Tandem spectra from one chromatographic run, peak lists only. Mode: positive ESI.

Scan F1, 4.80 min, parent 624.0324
393.9695 [3]
413.9741 [4]
415.9731 [3]
455.9862 [4]
475.9938 [4]
477.9872 [7]
540.0049 [16]
558.0154 [5]
622.0287 [100]
624.0287 [2]

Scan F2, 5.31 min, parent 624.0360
269.9358 [3]
331.9535 [3]
393.9705 [5]
415.9738 [3]
455.9844 [5]
477.9896 [7]
540.0059 [19]
541.0070 [3]
558.0162 [6]
622.0296 [100]

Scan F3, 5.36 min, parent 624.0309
331.9516 [2]
393.9703 [4]
413.9749 [2]
455.9890 [3]
475.9939 [3]
477.9885 [5]
540.0059 [15]
558.0143 [5]
622.0290 [100]
624.0311 [2]

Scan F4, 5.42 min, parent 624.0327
331.9532 [3]
393.9722 [5]
415.9715 [3]
455.9860 [5]
475.9937 [5]
477.9887 [6]
540.0055 [18]
541.0080 [3]
558.0156 [7]
622.0287 [100]

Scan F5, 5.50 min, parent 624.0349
393.9683 [4]
415.9699 [3]
455.9838 [5]
475.9912 [3]
477.9881 [7]
540.0068 [12]
541.0076 [3]
558.0149 [5]
622.0288 [100]
624.0332 [3]

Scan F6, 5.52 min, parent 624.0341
287.9465 [2]
393.9706 [3]
413.9776 [2]
455.9884 [4]
475.9928 [4]
477.9881 [10]
540.0049 [15]
558.0162 [8]
622.0295 [100]
624.0338 [3]

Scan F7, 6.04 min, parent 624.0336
331.9529 [3]
351.9557 [3]
393.9706 [4]
455.9870 [3]
475.9924 [4]
477.9870 [5]
540.0051 [16]
558.0153 [5]
622.0294 [100]
624.0326 [3]

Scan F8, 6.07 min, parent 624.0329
393.9702 [3]
413.9732 [3]
455.9856 [3]
475.9907 [3]
477.9885 [8]
540.0048 [14]
541.0101 [2]
558.0165 [4]
622.0290 [100]
624.0313 [3]

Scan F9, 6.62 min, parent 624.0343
331.9535 [3]
393.9682 [4]
415.9706 [4]
455.9870 [4]
475.9965 [3]
477.9885 [8]
540.0043 [15]
558.0137 [6]
622.0291 [100]
624.0322 [3]

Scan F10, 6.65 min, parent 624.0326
331.9533 [2]
393.9710 [3]
415.9721 [2]
455.9869 [3]
475.9932 [3]
477.9870 [7]
540.0054 [13]
558.0169 [6]
622.0286 [100]
624.0325 [3]

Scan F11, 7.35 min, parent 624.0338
331.9550 [3]
393.9698 [3]
415.9692 [3]
455.9856 [3]
475.9904 [5]
477.9895 [5]
540.0061 [15]
558.0145 [4]
622.0294 [100]
624.0309 [3]

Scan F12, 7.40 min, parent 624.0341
393.9705 [6]
413.9767 [3]
415.9736 [3]
455.9854 [4]
475.9913 [4]
477.9882 [8]
540.0061 [16]
541.0082 [3]
558.0160 [6]
622.0292 [100]

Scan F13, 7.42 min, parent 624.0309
351.9608 [3]
393.9711 [5]
413.9803 [4]
455.9865 [5]
475.9876 [4]
477.9864 [9]
540.0040 [14]
558.0169 [5]
622.0294 [100]
624.0308 [3]

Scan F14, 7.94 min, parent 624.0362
393.9720 [5]
413.9785 [3]
455.9840 [3]
475.9888 [4]
477.9907 [5]
540.0056 [15]
541.0074 [2]
558.0159 [3]
622.0293 [100]
624.0309 [3]

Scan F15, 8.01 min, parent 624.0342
331.9558 [3]
393.9727 [4]
413.9781 [4]
455.9850 [5]
475.9911 [6]
477.9881 [8]
540.0057 [14]
558.0167 [4]
622.0291 [100]
624.0338 [3]

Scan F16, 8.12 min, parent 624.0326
393.9723 [4]
413.9765 [3]
415.9691 [3]
455.9855 [4]
477.9864 [8]
540.0066 [13]
541.0050 [4]
558.0155 [7]
622.0289 [100]
624.0360 [3]

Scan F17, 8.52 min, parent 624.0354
289.9422 [3]
353.9529 [3]
393.9712 [4]
413.9785 [3]
455.9879 [3]
477.9907 [6]
540.0043 [15]
541.0121 [2]
558.0146 [4]
622.0298 [100]

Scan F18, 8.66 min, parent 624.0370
351.9598 [3]
393.9697 [3]
455.9856 [3]
475.9962 [5]
477.9898 [6]
540.0064 [13]
541.0060 [3]
558.0152 [6]
622.0287 [100]
624.0328 [5]

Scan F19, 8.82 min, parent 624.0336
331.9500 [3]
393.9695 [5]
413.9754 [3]
415.9709 [3]
455.9917 [3]
477.9877 [9]
540.0043 [14]
558.0129 [5]
622.0296 [100]
624.0277 [4]

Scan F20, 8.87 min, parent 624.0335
331.9513 [6]
393.9684 [4]
413.9763 [3]
415.9690 [4]
455.9863 [5]
475.9936 [5]
477.9879 [6]
540.0043 [18]
558.0180 [5]
622.0284 [100]

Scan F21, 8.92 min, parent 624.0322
331.9558 [2]
333.9454 [2]
393.9683 [6]
413.9745 [4]
475.9971 [4]
477.9872 [6]
540.0046 [12]
558.0153 [5]
622.0294 [100]
624.0327 [3]

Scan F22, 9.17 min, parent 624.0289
351.9665 [3]
393.9692 [4]
413.9753 [4]
415.9735 [4]
455.9868 [7]
477.9867 [7]
540.0059 [12]
541.0084 [3]
558.0131 [7]
622.0289 [100]

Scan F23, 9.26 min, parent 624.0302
331.9535 [3]
349.9580 [2]
393.9688 [4]
415.9720 [3]
455.9843 [4]
475.9930 [4]
477.9906 [7]
540.0065 [13]
558.0135 [6]
622.0296 [100]

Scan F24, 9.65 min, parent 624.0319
331.9544 [5]
393.9705 [4]
413.9742 [4]
475.9932 [5]
477.9890 [6]
540.0061 [23]
541.0045 [3]
558.0135 [4]
622.0292 [100]
624.0292 [3]

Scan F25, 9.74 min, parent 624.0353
351.9584 [3]
393.9684 [5]
413.9744 [3]
415.9754 [4]
455.9886 [3]
477.9888 [8]
540.0055 [15]
558.0144 [6]
622.0289 [100]
624.0342 [4]

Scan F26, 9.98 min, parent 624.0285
331.9573 [3]
351.9589 [2]
393.9688 [7]
413.9757 [3]
455.9871 [3]
475.9938 [5]
477.9875 [6]
540.0042 [13]
558.0170 [6]
622.0298 [100]

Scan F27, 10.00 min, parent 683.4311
199.1873 [9]
302.1396 [10]
304.0238 [11]
323.2563 [9]
343.1954 [10]
353.2146 [9]
424.2071 [9]
444.9870 [9]
447.1001 [10]
683.4287 [100]

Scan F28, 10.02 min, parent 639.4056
192.9529 [9]
266.0884 [12]
297.0426 [7]
301.1368 [12]
343.2333 [7]
349.0542 [8]
357.2383 [7]
416.1701 [7]
467.1503 [8]
639.4061 [100]

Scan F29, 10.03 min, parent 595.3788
209.1186 [10]
219.0618 [9]
244.1237 [10]
271.1543 [11]
318.2405 [10]
319.2187 [11]
338.6565 [10]
406.1685 [10]
509.2683 [12]
595.3807 [100]

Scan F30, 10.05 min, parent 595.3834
199.1398 [10]
235.0643 [9]
267.1660 [8]
301.1324 [12]
319.2414 [9]
320.2458 [9]
342.2178 [10]
357.1971 [9]
497.2496 [10]
595.3787 [100]

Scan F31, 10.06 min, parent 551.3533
155.0827 [10]
184.0190 [14]
193.0800 [11]
230.1157 [10]
301.1444 [15]
375.2415 [12]
439.1072 [15]
455.0397 [10]
549.3338 [13]
551.3565 [100]

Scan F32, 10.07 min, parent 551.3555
254.8958 [6]
275.2118 [6]
301.1375 [30]
344.0955 [6]
349.9128 [6]
351.1632 [6]
353.0319 [6]
414.0665 [6]
474.5154 [6]
551.3522 [100]

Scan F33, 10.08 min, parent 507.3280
143.1096 [8]
158.9858 [10]
170.9994 [8]
301.1335 [11]
318.1449 [9]
337.1950 [11]
368.1291 [9]
370.9299 [8]
437.2016 [8]
507.3286 [100]

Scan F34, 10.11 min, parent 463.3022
135.9234 [10]
140.0680 [11]
170.0883 [11]
295.1445 [13]
312.7928 [12]
323.8609 [12]
339.1947 [21]
365.1604 [16]
378.1892 [15]
463.3021 [100]

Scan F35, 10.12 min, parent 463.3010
154.8922 [12]
165.1295 [8]
253.0810 [8]
264.8891 [12]
320.0661 [8]
327.1852 [8]
345.2252 [8]
419.1219 [8]
419.1800 [15]
463.2997 [100]

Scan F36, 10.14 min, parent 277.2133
114.9570 [2]
121.0291 [10]
134.1081 [2]
149.0225 [100]
150.0278 [11]
163.1458 [2]
171.9574 [2]
193.1111 [2]
211.9916 [2]
234.1287 [4]

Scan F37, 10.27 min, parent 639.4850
321.2065 [37]
337.2120 [11]
339.2184 [91]
340.2215 [19]
355.2124 [17]
357.2289 [100]
358.2358 [10]
359.2137 [10]
375.2390 [29]
639.4829 [22]

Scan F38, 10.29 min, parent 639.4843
321.2080 [46]
339.2185 [57]
340.2260 [33]
343.1983 [9]
355.2079 [24]
357.2290 [100]
375.2433 [29]
439.2488 [9]
619.9532 [9]
639.4871 [11]

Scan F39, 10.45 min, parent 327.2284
103.0552 [6]
121.9899 [6]
123.1209 [6]
184.1997 [6]
186.2204 [12]
196.9495 [6]
214.1021 [6]
273.7496 [6]
285.3075 [6]
327.2279 [100]

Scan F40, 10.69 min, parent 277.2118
48.0217 [8]
149.0232 [100]
150.0277 [12]
152.9464 [13]
162.1038 [7]
165.0681 [7]
205.1014 [8]
211.9972 [7]
249.1477 [7]
262.1602 [11]

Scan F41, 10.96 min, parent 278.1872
84.9855 [9]
117.0743 [11]
121.0432 [13]
121.1010 [10]
149.0227 [100]
150.0260 [15]
186.1263 [13]
200.1817 [12]
234.1264 [14]
278.1883 [11]

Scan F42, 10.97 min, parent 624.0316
331.9532 [3]
393.9721 [3]
415.9698 [3]
455.9869 [3]
475.9906 [3]
477.9885 [7]
540.0063 [18]
541.0120 [4]
558.0179 [4]
622.0287 [100]

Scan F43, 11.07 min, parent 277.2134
107.0893 [7]
121.0256 [7]
122.1040 [7]
131.0024 [7]
149.0229 [100]
150.0221 [13]
163.0745 [7]
194.8795 [7]
234.1268 [14]
249.1491 [11]

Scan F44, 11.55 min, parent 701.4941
186.0278 [10]
190.9700 [12]
314.0981 [11]
327.2272 [100]
328.2291 [15]
337.2094 [11]
351.2513 [15]
373.2310 [62]
374.2382 [44]
389.3095 [12]

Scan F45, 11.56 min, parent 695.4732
115.0357 [17]
213.1244 [16]
314.1862 [15]
321.2120 [31]
327.2297 [16]
339.2188 [100]
340.2248 [31]
357.2270 [16]
358.2286 [24]
389.2115 [18]

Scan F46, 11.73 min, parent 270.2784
107.0899 [22]
115.9628 [30]
129.0666 [22]
131.0831 [25]
145.0993 [26]
149.0932 [25]
201.1597 [33]
230.1577 [24]
258.1981 [38]
270.2767 [100]

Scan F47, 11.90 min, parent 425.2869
128.9832 [12]
142.9503 [11]
168.0283 [12]
180.1005 [12]
196.0578 [11]
199.0219 [11]
239.0660 [12]
257.0264 [13]
357.1179 [15]
425.2880 [100]

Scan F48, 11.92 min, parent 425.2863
127.1095 [11]
134.9980 [14]
201.0574 [11]
238.0468 [11]
291.0641 [12]
303.1443 [11]
323.2218 [14]
339.1652 [11]
376.7446 [11]
425.2857 [100]

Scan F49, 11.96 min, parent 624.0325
393.9704 [5]
413.9738 [3]
415.9727 [7]
455.9831 [4]
475.9956 [5]
477.9852 [6]
540.0070 [12]
558.0195 [4]
622.0298 [100]
624.0315 [3]

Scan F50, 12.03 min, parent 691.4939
162.0479 [9]
189.0054 [10]
351.1850 [9]
359.0134 [8]
359.2131 [8]
365.1635 [9]
429.2038 [8]
575.3078 [8]
575.9996 [9]
691.4902 [100]

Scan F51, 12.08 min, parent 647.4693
151.9768 [11]
158.9606 [10]
191.1073 [10]
301.1401 [9]
308.9583 [10]
321.2358 [13]
391.2807 [11]
509.1229 [9]
546.1466 [10]
647.4681 [100]

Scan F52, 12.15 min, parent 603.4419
106.0612 [7]
256.0171 [6]
299.1256 [7]
301.1298 [13]
311.1704 [7]
323.1777 [8]
327.2261 [15]
327.2836 [7]
355.8945 [7]
603.4409 [100]

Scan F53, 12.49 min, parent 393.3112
116.9904 [23]
131.0035 [23]
149.0281 [100]
150.0340 [31]
159.0023 [25]
171.0000 [41]
174.9965 [34]
184.9894 [24]
185.0190 [32]
189.0113 [32]

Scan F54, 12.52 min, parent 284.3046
109.1074 [13]
134.1003 [26]
145.1067 [16]
157.1051 [13]
173.1780 [12]
200.2091 [13]
210.1339 [12]
215.8965 [20]
233.9075 [14]
284.3044 [100]

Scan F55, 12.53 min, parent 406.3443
121.0919 [9]
148.9983 [10]
218.1713 [9]
233.1684 [9]
337.1391 [10]
339.2484 [9]
346.2589 [10]
360.3380 [100]
361.3400 [30]
406.3438 [41]

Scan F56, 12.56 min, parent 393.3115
98.9794 [16]
141.0027 [14]
149.0302 [100]
150.0358 [23]
151.0342 [14]
159.0005 [15]
167.0455 [26]
174.9954 [20]
177.0096 [14]
189.0153 [17]

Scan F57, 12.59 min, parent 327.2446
98.9884 [9]
118.9694 [8]
121.1059 [8]
141.0006 [8]
181.8981 [10]
199.0314 [9]
220.8761 [9]
253.9217 [8]
284.3030 [14]
327.2446 [100]

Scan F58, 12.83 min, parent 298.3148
118.9619 [10]
119.0920 [10]
135.1208 [17]
157.1098 [13]
173.1462 [10]
197.1376 [11]
223.9268 [10]
228.8997 [11]
257.2528 [21]
298.3148 [100]

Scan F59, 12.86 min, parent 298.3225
93.0730 [11]
107.1002 [13]
115.9693 [18]
117.9644 [11]
123.0823 [11]
186.1934 [18]
196.1027 [12]
216.9028 [11]
257.2539 [15]
298.3220 [100]

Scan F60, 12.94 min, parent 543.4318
133.0909 [11]
187.1209 [11]
255.0667 [11]
257.2587 [12]
262.9940 [11]
453.2921 [11]
497.3983 [13]
521.8073 [11]
541.1170 [12]
543.4323 [100]

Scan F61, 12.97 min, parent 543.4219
183.0530 [15]
184.8891 [21]
201.0865 [15]
289.1661 [14]
328.1907 [14]
340.1852 [14]
367.1893 [13]
484.8219 [14]
541.4058 [17]
543.4213 [100]

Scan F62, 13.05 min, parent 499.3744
117.9550 [10]
158.9591 [13]
271.9421 [9]
308.0831 [10]
315.1074 [9]
369.6864 [10]
418.0181 [9]
443.2804 [11]
496.5462 [12]
499.3763 [100]

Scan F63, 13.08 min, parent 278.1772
129.0612 [13]
149.0162 [100]
150.0198 [19]
151.0260 [11]
155.0809 [12]
188.0042 [11]
231.1049 [11]
234.1159 [16]
236.1360 [11]
278.1804 [24]

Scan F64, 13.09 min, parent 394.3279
134.0913 [18]
139.9980 [7]
173.0034 [9]
174.9799 [12]
187.0193 [7]
195.0520 [8]
198.9987 [9]
209.0813 [7]
349.2151 [7]
394.3275 [100]

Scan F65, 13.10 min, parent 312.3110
102.0937 [10]
138.0504 [9]
159.1189 [13]
163.1025 [11]
169.0632 [9]
187.1461 [11]
203.0598 [10]
256.2524 [11]
310.2901 [41]
312.3088 [100]

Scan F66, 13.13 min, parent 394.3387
134.0937 [20]
157.0090 [5]
173.0114 [4]
196.0542 [4]
219.9000 [4]
303.2251 [6]
323.2571 [6]
349.2244 [6]
354.1614 [4]
394.3379 [100]

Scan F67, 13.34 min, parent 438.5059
160.0988 [9]
185.0297 [9]
187.9752 [10]
204.8529 [9]
212.9775 [10]
270.3150 [10]
310.1455 [10]
315.1645 [13]
394.3977 [14]
438.5038 [100]

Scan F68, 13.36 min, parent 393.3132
116.9799 [18]
134.1009 [15]
149.0298 [100]
150.0296 [19]
173.0184 [15]
331.1888 [15]
349.2462 [29]
353.1933 [14]
391.1845 [16]
393.3127 [53]

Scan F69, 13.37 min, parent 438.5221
135.1288 [8]
185.0209 [8]
196.9918 [7]
214.0986 [7]
241.0819 [7]
253.2058 [7]
313.1848 [12]
395.2761 [8]
397.3480 [7]
438.5222 [100]

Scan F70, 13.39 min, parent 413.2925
109.1051 [7]
153.0276 [7]
171.0168 [25]
189.0266 [21]
196.1068 [9]
301.1589 [70]
302.1636 [8]
410.4981 [11]
411.3663 [9]
413.2939 [100]

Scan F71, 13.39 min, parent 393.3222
121.0354 [2]
134.1026 [3]
149.0329 [100]
150.0346 [16]
167.0432 [3]
181.0641 [3]
281.1866 [3]
323.2833 [3]
331.1882 [2]
393.3250 [9]

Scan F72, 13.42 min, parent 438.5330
149.0385 [14]
151.1640 [9]
175.0943 [11]
184.9588 [10]
213.0533 [12]
299.2203 [11]
310.2302 [12]
355.2240 [11]
359.3307 [10]
438.5338 [100]

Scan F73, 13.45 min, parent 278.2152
121.0383 [11]
149.0363 [100]
150.0410 [25]
185.1454 [13]
206.1158 [14]
234.1455 [34]
235.1568 [12]
248.1647 [12]
250.1766 [12]
278.2154 [14]

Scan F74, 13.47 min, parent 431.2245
139.1319 [9]
145.0819 [8]
159.1387 [7]
165.1040 [10]
184.9084 [10]
185.0354 [7]
211.0142 [9]
281.1400 [8]
391.3210 [9]
431.2239 [100]

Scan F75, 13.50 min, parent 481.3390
217.2177 [8]
258.1738 [8]
264.9087 [10]
343.2637 [8]
380.2664 [8]
425.3559 [8]
435.3560 [10]
441.3431 [11]
479.3865 [10]
481.3388 [100]

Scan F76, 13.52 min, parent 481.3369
132.1161 [11]
171.1095 [7]
209.0961 [7]
229.1879 [7]
230.0992 [7]
235.1228 [9]
293.1522 [7]
294.9794 [7]
441.3463 [11]
481.3378 [100]

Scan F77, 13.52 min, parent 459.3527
209.1737 [12]
235.0779 [69]
237.0838 [12]
291.1467 [90]
292.1463 [12]
293.2305 [12]
321.2674 [12]
347.2173 [100]
348.2178 [13]
457.3651 [16]

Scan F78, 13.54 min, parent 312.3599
115.0124 [11]
151.1667 [11]
176.0857 [11]
208.0138 [11]
210.2446 [11]
218.1576 [13]
221.0120 [10]
232.9758 [10]
310.3467 [16]
312.3596 [100]

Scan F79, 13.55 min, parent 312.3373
109.1017 [16]
135.9801 [12]
158.9643 [12]
173.0159 [11]
194.0470 [12]
272.1803 [13]
278.9780 [14]
295.1419 [11]
296.1536 [11]
312.3376 [100]

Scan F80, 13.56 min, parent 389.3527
111.0857 [14]
147.1114 [13]
149.0288 [100]
150.0319 [19]
150.0628 [11]
188.8189 [12]
189.1211 [12]
236.2406 [11]
313.8038 [11]
389.3507 [34]

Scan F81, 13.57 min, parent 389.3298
149.0193 [100]
150.0249 [13]
181.0820 [8]
193.1197 [8]
246.9367 [9]
328.9778 [9]
344.8254 [9]
387.2148 [13]
387.3207 [8]
389.3260 [16]

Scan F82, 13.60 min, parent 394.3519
134.0983 [16]
151.0469 [1]
206.1183 [1]
235.0909 [1]
242.2303 [1]
254.9662 [1]
322.2562 [5]
323.2666 [4]
324.2605 [3]
394.3517 [100]

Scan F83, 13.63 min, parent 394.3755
134.1066 [23]
135.1084 [4]
143.0101 [1]
167.0482 [2]
171.0084 [2]
185.0237 [1]
322.2758 [5]
323.2845 [6]
336.2936 [1]
394.3756 [100]

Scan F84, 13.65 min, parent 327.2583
133.9912 [6]
194.8861 [7]
215.9082 [15]
217.9060 [7]
233.9171 [8]
238.9005 [10]
245.9003 [6]
315.8446 [6]
325.2372 [7]
327.2581 [100]

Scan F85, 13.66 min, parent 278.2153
105.0770 [11]
117.0793 [11]
135.1160 [12]
138.0646 [11]
149.0365 [100]
180.1169 [11]
186.1408 [14]
234.1461 [20]
235.1971 [11]
278.2128 [14]

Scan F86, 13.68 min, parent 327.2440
82.0664 [7]
192.8824 [8]
220.8712 [7]
230.8715 [14]
233.9122 [17]
251.9233 [10]
261.9046 [11]
283.2525 [7]
325.2245 [7]
327.2431 [100]

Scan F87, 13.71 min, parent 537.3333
282.2755 [14]
318.7874 [21]
337.1903 [24]
365.1848 [19]
444.7994 [13]
449.2819 [33]
450.2843 [27]
467.2899 [15]
535.3211 [19]
537.3323 [100]

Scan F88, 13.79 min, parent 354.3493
111.0745 [3]
144.1308 [2]
158.1449 [3]
284.2759 [37]
285.2789 [5]
285.3164 [2]
307.1564 [2]
311.1476 [2]
352.3325 [5]
354.3493 [100]

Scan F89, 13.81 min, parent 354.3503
119.0801 [4]
126.0463 [4]
144.1275 [7]
172.0719 [4]
246.1753 [4]
284.2776 [44]
285.2798 [8]
293.0947 [4]
352.3341 [9]
354.3494 [100]

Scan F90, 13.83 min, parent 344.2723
159.9751 [7]
161.0857 [6]
255.1786 [7]
274.1954 [7]
281.0522 [7]
296.1893 [7]
298.1870 [7]
328.2425 [7]
342.1932 [8]
344.2720 [100]

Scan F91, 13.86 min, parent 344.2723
111.0744 [11]
131.0943 [13]
151.0962 [11]
152.1878 [12]
227.1707 [13]
252.0537 [16]
272.1887 [14]
299.2581 [13]
301.1729 [13]
344.2686 [100]

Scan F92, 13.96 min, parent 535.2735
309.7852 [23]
316.7686 [28]
318.7623 [61]
336.7723 [21]
354.7729 [26]
363.7536 [22]
381.7616 [33]
444.7691 [24]
471.7469 [22]
535.2745 [100]

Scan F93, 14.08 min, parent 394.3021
134.0810 [13]
135.0836 [2]
322.2158 [3]
323.2218 [4]
324.2263 [1]
394.3022 [100]

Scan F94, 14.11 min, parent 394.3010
134.0807 [15]
135.0844 [2]
322.2147 [4]
323.2209 [4]
324.2237 [1]
394.3008 [100]

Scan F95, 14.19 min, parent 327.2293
210.8850 [12]
215.8876 [13]
220.8683 [13]
233.9004 [21]
235.8955 [14]
240.8727 [16]
243.8800 [15]
261.8979 [12]
325.2138 [17]
327.2288 [100]

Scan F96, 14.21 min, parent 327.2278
115.9641 [7]
202.8690 [7]
210.8859 [9]
212.8766 [8]
220.8658 [11]
233.8971 [9]
235.8940 [16]
238.8789 [7]
325.2122 [14]
327.2276 [100]

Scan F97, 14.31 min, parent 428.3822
164.0693 [12]
174.9891 [20]
185.0160 [9]
193.0016 [11]
193.0420 [10]
261.2313 [9]
370.0459 [10]
373.1726 [9]
426.3606 [13]
428.3826 [100]

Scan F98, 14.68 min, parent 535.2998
158.9567 [25]
271.1922 [13]
318.7797 [13]
381.7820 [17]
408.7683 [21]
409.2060 [14]
426.7799 [22]
444.7885 [15]
471.7777 [18]
535.3002 [100]

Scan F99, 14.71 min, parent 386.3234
97.0624 [11]
135.0957 [10]
145.0259 [10]
182.9953 [9]
184.0940 [10]
199.1334 [10]
288.1045 [12]
327.1414 [11]
346.2216 [9]
386.3230 [100]

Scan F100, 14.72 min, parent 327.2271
186.2207 [19]
215.8866 [14]
220.8660 [11]
230.8679 [17]
233.8998 [14]
238.8768 [10]
240.8780 [10]
251.9135 [10]
325.2107 [19]
327.2278 [100]

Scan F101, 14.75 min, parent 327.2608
158.9786 [11]
210.9035 [11]
215.9119 [9]
217.9072 [9]
220.8923 [10]
233.9222 [24]
235.9160 [8]
240.8955 [8]
325.2456 [19]
327.2602 [100]

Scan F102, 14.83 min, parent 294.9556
115.9690 [49]
117.9656 [100]
119.9624 [18]
126.9805 [13]
211.9618 [12]
223.1214 [11]
229.9683 [39]
247.9836 [19]
249.9734 [13]
293.2072 [12]

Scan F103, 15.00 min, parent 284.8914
98.9526 [29]
115.9553 [83]
210.8712 [100]
215.8779 [57]
217.8712 [43]
220.8537 [56]
228.8820 [76]
230.8580 [52]
233.8860 [90]
238.8627 [42]

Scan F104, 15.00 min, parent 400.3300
105.0647 [8]
115.9584 [15]
171.2054 [9]
174.0809 [8]
233.8991 [8]
284.2385 [13]
299.0744 [9]
385.3153 [12]
398.1802 [9]
400.3324 [100]

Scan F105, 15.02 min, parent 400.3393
116.0649 [7]
118.8654 [6]
149.8192 [8]
154.9819 [7]
172.1253 [9]
173.0829 [7]
233.0625 [11]
268.0877 [7]
398.2462 [7]
400.3383 [100]

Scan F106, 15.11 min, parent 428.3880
142.9970 [11]
158.0345 [10]
158.9656 [15]
177.0191 [15]
191.0274 [11]
209.0693 [10]
229.0641 [11]
246.1835 [11]
425.2838 [13]
428.3878 [100]

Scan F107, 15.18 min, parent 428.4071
153.0313 [11]
190.9203 [10]
201.0262 [9]
203.0322 [9]
280.8710 [11]
297.7885 [10]
316.2037 [11]
385.2282 [10]
413.4405 [9]
428.4051 [100]

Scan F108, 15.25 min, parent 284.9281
192.8859 [100]
202.8801 [35]
210.8978 [49]
215.9056 [44]
220.8856 [47]
222.8795 [36]
228.9102 [56]
230.8804 [37]
233.9155 [74]
238.8974 [40]

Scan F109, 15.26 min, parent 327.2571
186.2356 [12]
210.9007 [13]
215.9088 [15]
233.9182 [15]
235.9154 [15]
238.8961 [14]
243.9061 [13]
261.9142 [14]
325.2387 [18]
327.2578 [100]

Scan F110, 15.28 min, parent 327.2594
115.9725 [23]
186.2365 [18]
215.9092 [16]
217.9065 [12]
233.9192 [22]
235.9150 [13]
243.9076 [18]
251.9329 [15]
325.2392 [15]
327.2600 [100]

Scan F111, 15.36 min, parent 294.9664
115.9748 [100]
117.9707 [73]
119.9642 [16]
137.1101 [10]
206.0011 [10]
211.9682 [17]
213.9614 [12]
229.9749 [21]
247.9905 [16]
293.2155 [20]

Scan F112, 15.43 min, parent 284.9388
115.9768 [45]
192.8926 [100]
210.9045 [50]
215.9107 [55]
220.8909 [43]
228.9184 [59]
230.8936 [60]
233.9231 [55]
235.9184 [47]
238.9022 [50]

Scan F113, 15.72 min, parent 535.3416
155.1350 [14]
172.8663 [13]
264.8248 [11]
318.8001 [23]
353.2457 [11]
381.8081 [14]
400.0604 [11]
415.8178 [16]
437.3662 [11]
535.3459 [100]

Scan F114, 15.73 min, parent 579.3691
171.0001 [10]
255.2411 [11]
328.2401 [11]
338.1819 [10]
344.2404 [9]
373.2377 [9]
558.3720 [10]
577.4044 [14]
577.4378 [9]
579.3668 [100]

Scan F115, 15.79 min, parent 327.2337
186.2236 [14]
210.8858 [16]
215.8895 [28]
233.9061 [25]
238.8825 [21]
240.8782 [16]
243.8878 [16]
261.8979 [15]
325.2169 [16]
327.2331 [100]

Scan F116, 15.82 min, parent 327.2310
192.8730 [12]
210.8837 [11]
215.8887 [16]
220.8673 [15]
222.8631 [10]
233.8998 [18]
235.8977 [12]
243.8849 [11]
325.2139 [11]
327.2310 [100]

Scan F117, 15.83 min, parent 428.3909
156.9792 [6]
169.0311 [5]
199.0266 [4]
200.0852 [5]
224.1474 [5]
261.1112 [4]
261.1594 [5]
314.2487 [5]
426.2894 [5]
428.3900 [100]

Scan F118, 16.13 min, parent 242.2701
100.1060 [34]
101.1076 [16]
130.1475 [20]
142.1501 [89]
143.1530 [17]
170.1567 [12]
184.1936 [25]
185.0782 [11]
186.2113 [26]
242.2707 [100]

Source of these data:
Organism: Homo sapiens
Instrument: maXis
Run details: blank injection
This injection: material: stool; method: C18 LC-MS/MS, positive mode, maXis; clinical group: inflammatory bowel disease
Project: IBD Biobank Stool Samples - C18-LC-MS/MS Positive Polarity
